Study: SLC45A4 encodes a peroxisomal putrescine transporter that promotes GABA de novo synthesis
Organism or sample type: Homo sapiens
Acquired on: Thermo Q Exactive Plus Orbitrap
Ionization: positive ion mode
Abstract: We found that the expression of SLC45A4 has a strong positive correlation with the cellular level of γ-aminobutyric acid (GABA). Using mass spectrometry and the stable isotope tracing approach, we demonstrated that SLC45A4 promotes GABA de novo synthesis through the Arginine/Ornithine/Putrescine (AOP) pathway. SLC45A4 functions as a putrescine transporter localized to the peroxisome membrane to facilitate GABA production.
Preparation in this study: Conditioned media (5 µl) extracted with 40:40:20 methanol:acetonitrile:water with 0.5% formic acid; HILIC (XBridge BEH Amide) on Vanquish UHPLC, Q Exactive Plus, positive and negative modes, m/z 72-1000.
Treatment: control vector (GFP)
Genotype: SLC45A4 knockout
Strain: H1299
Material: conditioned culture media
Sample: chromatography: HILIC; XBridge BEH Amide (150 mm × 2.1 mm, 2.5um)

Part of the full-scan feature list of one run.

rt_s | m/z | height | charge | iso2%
452 | 191.040 | 1.2e6 | - | -
452 | 130.050 | 2.0e7 | 1 | -
452 | 169.058 | 5.0e6 | 1 | 1
452 | 101.071 | 1.2e6 | - | -
452 | 148.074 | 4.7e5 | - | -
453 | 147.077 | 5.8e7 | 1 | -
453 | 171.077 | 8.7e5 | - | -
453 | 419.276 | 4.6e5 | 1 | -
453 | 151.048 | 2.4e5 | - | -
453 | 84.045 | 4.3e6 | 1 | -
455 | 290.966 | 2.6e5 | - | -
462 | 106.050 | 2.7e5 | - | -
471 | 133.061 | 2.8e6 | - | -
474 | 177.025 | 3.6e5 | - | -
485 | 182.978 | 2.5e5 | - | -
505 | 225.149 | 3.6e5 | - | -
506 | 297.058 | 2.4e5 | - | -
509 | 365.106 | 1.4e6 | 1 | -
509 | 360.150 | 5.9e5 | - | -
510 | 343.124 | 3.8e5 | 1 | -
522 | 157.134 | 2.2e6 | - | -
526 | 192.025 | 4.6e5 | - | -
526 | 102.056 | 3.9e5 | - | -
527 | 148.061 | 9.4e6 | 1 | 1
527 | 130.050 | 1.2e6 | 1 | -
527 | 154.073 | 8.4e5 | 1 | -
527 | 84.045 | 6.6e5 | - | -
527 | 208.044 | 3.4e5 | - | -
528 | 156.077 | 6.4e5 | 1 | -
528 | 176.140 | 5.1e5 | - | -
531 | 114.103 | 2.8e5 | - | -
532 | 162.907 | 4.0e5 | - | -
534 | 146.165 | 9.8e5 | - | -
534 | 152.203 | 3.0e5 | - | -
535 | 102.067 | 2.7e5 | - | -
537 | 134.045 | 4.3e5 | - | -
553 | 128.954 | 3.5e5 | - | -
567 | 257.100 | 3.1e5 | - | -
568 | 230.079 | 2.6e5 | - | -
571 | 147.077 | 5.8e5 | - | -
